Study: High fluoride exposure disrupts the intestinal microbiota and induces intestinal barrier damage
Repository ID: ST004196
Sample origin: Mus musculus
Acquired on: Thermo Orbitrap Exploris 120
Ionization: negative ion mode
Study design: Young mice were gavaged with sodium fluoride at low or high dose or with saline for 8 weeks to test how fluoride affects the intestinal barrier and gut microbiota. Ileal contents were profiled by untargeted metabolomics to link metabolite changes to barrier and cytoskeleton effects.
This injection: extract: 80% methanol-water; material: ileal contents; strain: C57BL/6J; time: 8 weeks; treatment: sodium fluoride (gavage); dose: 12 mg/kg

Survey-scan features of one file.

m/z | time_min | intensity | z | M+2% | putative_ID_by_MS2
383.121 | 1.00 | 6.4e6 | 1 | 3 | C18H20N2NaO6-
596.133 | 1.00 | 4.0e6 | 1 | 11 |
96.960 | 1.00 | 2.0e7 | - | - |
245.114 | 1.00 | 5.5e6 | 1 | - | C10H17N2O5-
112.937 | 1.00 | 1.1e7 | - | - |
206.049 | 1.01 | 3.4e6 | - | - |
112.937 | 1.03 | 1.4e7 | - | - |
273.072 | 1.05 | 4.4e7 | 1 | 2 |
227.067 | 1.05 | 2.1e7 | 1 | 1 | C9H12N2O5 [M-H]-
260.023 | 1.05 | 6.4e6 | 1 | 4 |
325.034 | 1.05 | 4.0e6 | 1 | 5 |
117.019 | 1.06 | 7.3e7 | - | - | C4H5O4-
263.043 | 1.06 | 3.8e7 | 1 | 31 |
112.937 | 1.06 | 2.1e7 | - | - |
341.011 | 1.06 | 4.1e6 | 1 | 8 |
345.093 | 1.07 | 1.4e7 | 1 | 3 |
290.062 | 1.07 | 8.0e6 | 1 | 2 | C9H12N3O8-
118.022 | 1.07 | 3.7e6 | 1 | - |
266.089 | 1.08 | 4.3e7 | 1 | 1 | C10H12N5O4-
302.065 | 1.08 | 4.8e6 | 1 | 30 | C10H13ClN5O4-
364.056 | 1.08 | 3.5e6 | 1 | 4 |
533.185 | 1.08 | 3.4e6 | 1 | 4 | C20H25N10O8-
384.115 | 1.08 | 3.3e6 | 1 | 4 |
130.051 | 1.09 | 9.3e6 | 1 | - | C5H8NO3-
112.937 | 1.09 | 1.8e7 | - | - |
103.040 | 1.10 | 1.5e7 | 1 | - | C4H7O3-
251.078 | 1.11 | 6.7e7 | 1 | 1 | C10H11N4O4-
259.129 | 1.11 | 6.7e6 | 1 | - |
287.055 | 1.11 | 5.9e6 | 1 | 30 |
316.114 | 1.11 | 4.9e6 | 1 | - |
112.937 | 1.12 | 2.4e7 | - | - |
276.017 | 1.13 | 6.5e6 | - | - |
112.937 | 1.14 | 2.3e7 | - | - |
230.114 | 1.14 | 4.7e6 | 1 | 4 | C9H16N3O4-
267.073 | 1.15 | 4.4e7 | 1 | 1 | C10H11N4O5-
303.049 | 1.15 | 1.1e7 | 1 | 31 | C10H12ClN4O5-
237.091 | 1.15 | 7.1e6 | 1 | 4 | C8H17N2O4S-
182.045 | 1.15 | 5.9e6 | 1 | - |
91.004 | 1.15 | 4.3e6 | - | - |
285.969 | 1.16 | 9.0e6 | 1 | 9 |
112.937 | 1.28 | 9.2e6 | - | - |
89.024 | 1.31 | 4.9e6 | - | - | C3H5O3-
89.024 | 1.44 | 4.5e6 | - | - | C3H5O3-
89.024 | 1.53 | 4.6e6 | - | - | C3H5O3-
245.114 | 1.54 | 2.6e7 | 1 | 1 | C10H17N2O5-
91.004 | 1.59 | 4.3e6 | - | - |
112.937 | 1.60 | 5.4e6 | - | - |
89.024 | 1.60 | 4.6e6 | - | - | C3H5O3-
277.059 | 1.62 | 1.2e7 | 1 | - |
112.937 | 1.63 | 5.1e6 | - | - |
287.088 | 1.63 | 4.4e7 | 1 | - | C11H15N2O7-
241.082 | 1.63 | 1.8e7 | 1 | 1 |
89.024 | 1.63 | 4.4e6 | - | - | C3H5O3-
279.056 | 1.63 | 3.9e6 | 1 | 2 |
277.086 | 1.64 | 1.1e7 | 1 | 5 | gamma-Glutamylmethionine, C10H18N2O5S [M-H]-
112.937 | 1.70 | 4.1e6 | - | - |
89.024 | 1.71 | 4.3e6 | - | - | C3H5O3-
112.937 | 1.75 | 4.0e6 | - | - |
304.078 | 1.77 | 6.0e6 | 1 | 2 |
89.024 | 1.77 | 4.4e6 | - | - | C3H5O3-
277.059 | 1.77 | 9.5e6 | 1 | 31 |
112.937 | 1.79 | 5.0e6 | - | - |
429.074 | 1.80 | 9.5e6 | 1 | 7 |
164.071 | 1.80 | 6.0e6 | 1 | - | C9H11NO2 [M-H]-
289.944 | 1.81 | 3.5e6 | 1 | 60 |
310.001 | 1.81 | 5.0e6 | 1 | - |
89.024 | 1.90 | 4.4e6 | - | - |
309.108 | 2.01 | 7.4e6 | 1 | - | Glutamyltyrosine, C14H18N2O6 [M-H]-
89.024 | 2.01 | 4.0e6 | - | - | C3H5O3-
89.024 | 2.15 | 4.0e6 | - | - | C3H5O3-
187.108 | 2.19 | 6.9e6 | 1 | - | C8H15N2O3-
89.024 | 2.22 | 3.9e6 | - | - | C3H5O3-
218.103 | 2.27 | 1.2e7 | 1 | - | C9H17NO5 [M-H]-
89.024 | 2.28 | 3.8e6 | - | - | C3H5O3-
187.861 | 2.32 | 3.3e6 | - | - |
89.024 | 2.39 | 3.8e6 | - | - | C3H5O3-
89.024 | 2.47 | 3.8e6 | - | - | C3H5O3-
89.024 | 2.54 | 3.7e6 | - | - | C3H5O3-
187.108 | 2.56 | 7.1e6 | 1 | 1 |
89.024 | 2.60 | 3.8e6 | - | - | C3H5O3-
89.024 | 2.71 | 3.9e6 | - | - | C3H5O3-
206.045 | 2.72 | 7.4e6 | - | - |
89.024 | 2.82 | 3.8e6 | - | - | C3H5O3-
89.024 | 2.89 | 3.9e6 | - | - | C3H5O3-
89.024 | 3.08 | 3.9e6 | - | - | C3H5O3-
519.266 | 3.09 | 4.2e6 | 1 | 5 | C22H39N4O10-
259.129 | 3.09 | 9.0e7 | 1 | 1 | C11H19N2O5-
221.093 | 3.09 | 1.3e7 | 1 | 1 | C11H13N2O3-
203.082 | 3.11 | 9.9e7 | 1 | 1 |
407.171 | 3.11 | 7.0e7 | 1 | 3 | C22H23N4O4-
665.180 | 3.11 | 3.4e6 | 1 | 12 |
89.024 | 3.12 | 3.8e6 | - | - | C3H5O3-
198.032 | 3.14 | 1.4e7 | 1 | 33 | C9H9ClNO2-
259.129 | 3.17 | 1.3e8 | 1 | 1 | C11H19N2O5-
519.266 | 3.17 | 1.9e7 | 1 | 5 | C22H39N4O10-
89.024 | 3.17 | 4.2e6 | - | - | C3H5O3-
286.002 | 3.19 | 3.7e6 | 1 | 4 | C10H8NO7S-
190.054 | 3.24 | 3.9e7 | 1 | 4 | C7H13NO3S [M-H]-
341.182 | 3.28 | 3.4e6 | 1 | 2 | C15H25N4O5-
293.113 | 3.29 | 7.5e7 | 1 | 2 |
587.235 | 3.29 | 7.1e6 | 1 | 8 | C28H35N4O10-
89.024 | 3.29 | 3.9e6 | - | - | C3H5O3-
89.024 | 3.35 | 4.0e6 | - | - | C3H5O3-
206.045 | 3.36 | 6.0e7 | 1 | 1 |
242.022 | 3.36 | 3.7e6 | 1 | 29 | C10H9ClNO4-
214.108 | 3.36 | 6.9e6 | 1 | - | C10H16NO4-
89.024 | 3.37 | 3.8e6 | - | - | C3H5O3-
216.124 | 3.39 | 1.4e7 | 1 | 1 | C10H18NO4-
230.103 | 3.39 | 1.5e7 | 1 | 1 | Suberyl glycine, C10H17NO5 [M-H]-
332.125 | 3.43 | 1.3e7 | 1 | 2 |
129.055 | 3.43 | 1.2e7 | 1 | 1 |
381.075 | 3.52 | 5.7e6 | 1 | 3 | C16H17N2O7S-
348.086 | 3.52 | 3.5e6 | 1 | 3 |
495.118 | 3.53 | 2.6e7 | 1 | 5 |
331.118 | 3.55 | 4.0e6 | 1 | 2 | C18H19O6-
129.055 | 3.58 | 1.9e7 | 1 | 1 |
287.186 | 3.58 | 8.1e6 | 1 | 2 | C15H27O5-
365.196 | 3.60 | 4.2e6 | 1 | - |
243.123 | 3.60 | 1.3e7 | 1 | 1 | C12H19O5-
381.075 | 3.61 | 5.9e6 | 1 | 3 |
89.024 | 3.65 | 3.7e6 | - | - | C3H5O3-
217.108 | 3.66 | 5.2e6 | 1 | - | C10H17O5-
528.263 | 3.67 | 6.9e6 | 1 | - |
89.024 | 3.67 | 3.6e6 | - | - | C3H5O3-
307.121 | 3.67 | 5.2e6 | 1 | 5 |
121.029 | 3.68 | 3.7e6 | 1 | - |
241.108 | 3.70 | 5.5e6 | 1 | - | C12H17O5-
173.082 | 3.73 | 7.5e6 | 1 | - |
369.112 | 3.75 | 1.6e7 | 1 | 3 |
379.212 | 3.75 | 1.2e7 | 1 | 1 |
89.024 | 3.75 | 3.8e6 | - | - | C3H5O3-
371.127 | 3.77 | 5.9e6 | 1 | 4 |
217.108 | 3.77 | 5.5e6 | 1 | - | C10H17O5-
301.165 | 3.78 | 5.4e6 | 1 | 2 | C15H25O6-
197.808 | 3.79 | 3.9e6 | 1 | 50 |
195.810 | 3.79 | 3.3e6 | - | - |
500.267 | 3.80 | 7.5e8 | 1 | 5 |
503.266 | 3.80 | 9.5e6 | 1 | - |
242.139 | 3.80 | 3.7e6 | 1 | - | C12H20NO4-
383.127 | 3.81 | 5.0e7 | 1 | 4 |
335.116 | 3.83 | 3.4e6 | 1 | - |
385.143 | 3.84 | 2.3e7 | 1 | 3 |
349.201 | 3.84 | 4.4e6 | 1 | - |
530.278 | 3.86 | 9.7e7 | 1 | 6 |
535.374 | 3.88 | 9.1e6 | 1 | 6 |
343.139 | 3.88 | 5.4e6 | 1 | - | C16H23O8-
439.269 | 3.88 | 4.2e6 | 1 | 6 | C24H39O7-
484.273 | 3.88 | 4.1e6 | - | - |
315.123 | 3.88 | 3.7e6 | 1 | - | C18H19O5-
528.263 | 3.89 | 1.3e7 | 1 | - |
301.165 | 3.90 | 6.8e6 | 1 | 3 | C15H25O6-
498.252 | 3.91 | 5.3e7 | 1 | - |
533.358 | 3.93 | 1.6e7 | 1 | 6 | C30H49N2O6-
381.227 | 3.94 | 5.2e6 | 1 | 4 |
329.102 | 3.94 | 1.7e7 | 1 | 3 | C18H17O6-
510.252 | 3.95 | 1.0e7 | 1 | - |
377.196 | 3.97 | 3.4e6 | 1 | - |
349.131 | 3.97 | 8.8e6 | 1 | 3 |
365.080 | 4.01 | 4.3e6 | 1 | - | C16H17N2O6S-
938.564 | 4.01 | 3.9e6 | 1 | - |
517.282 | 4.02 | 9.8e6 | 1 | - |
91.003 | 4.02 | 5.7e6 | - | - |
514.282 | 4.03 | 7.0e8 | 1 | 5 |
484.273 | 4.03 | 3.1e7 | 1 | 6 |
498.288 | 4.04 | 4.2e6 | 1 | 9 | C26H44NO6S-
547.293 | 4.05 | 1.0e7 | - | - |
379.096 | 4.05 | 6.9e6 | 1 | - |
379.211 | 4.05 | 7.7e6 | 1 | - |
535.374 | 4.06 | 1.5e7 | 1 | 6 |
530.278 | 4.06 | 9.8e6 | 1 | 6 |
89.024 | 4.06 | 3.5e6 | - | - | C3H5O3-
521.322 | 4.08 | 5.5e6 | 1 | - |
421.258 | 4.08 | 2.0e7 | 1 | - | C24H37O6-
409.258 | 4.08 | 5.1e6 | 1 | - |
512.267 | 4.09 | 5.5e8 | 1 | - |
321.043 | 4.09 | 4.7e6 | - | - | C15H13O6S-
535.338 | 4.09 | 1.2e7 | 1 | 8 | C29H47N2O7-
934.533 | 4.10 | 1.2e7 | 1 | - |
467.264 | 4.10 | 7.8e7 | 1 | - | C25H39O8-
843.524 | 4.10 | 3.9e6 | 1 | - |
498.288 | 4.13 | 9.7e6 | 1 | - |
519.307 | 4.13 | 1.3e7 | 1 | - | C28H43N2O7-
936.548 | 4.14 | 1.2e7 | 1 | - |
533.322 | 4.15 | 1.2e7 | 1 | 9 | C29H45N2O7-
494.311 | 4.15 | 1.2e7 | 1 | 6 |
499.272 | 4.16 | 3.5e6 | - | - |
453.285 | 4.16 | 6.4e6 | 1 | 5 |
423.274 | 4.17 | 8.7e7 | 1 | 4 | C24H39O6-
486.270 | 4.17 | 3.5e6 | 1 | 11 |
469.279 | 4.17 | 2.5e8 | 1 | 5 |
847.555 | 4.17 | 5.1e7 | 1 | 17 |
459.251 | 4.17 | 1.2e7 | 1 | 32 | C24H40ClO6-
590.245 | 4.17 | 6.4e6 | 1 | 12 | C27H44NO9S2-
845.540 | 4.18 | 1.3e7 | 1 | - |
467.264 | 4.19 | 3.3e7 | 1 | - | C25H39O8-
473.257 | 4.19 | 1.2e7 | 1 | 4 |
421.258 | 4.19 | 2.8e7 | 1 | - | C24H37O6-
888.582 | 4.19 | 3.8e6 | 1 | 17 |
569.332 | 4.20 | 1.6e7 | 1 | 8 |
492.295 | 4.21 | 2.1e7 | 1 | 5 | C27H42NO7-
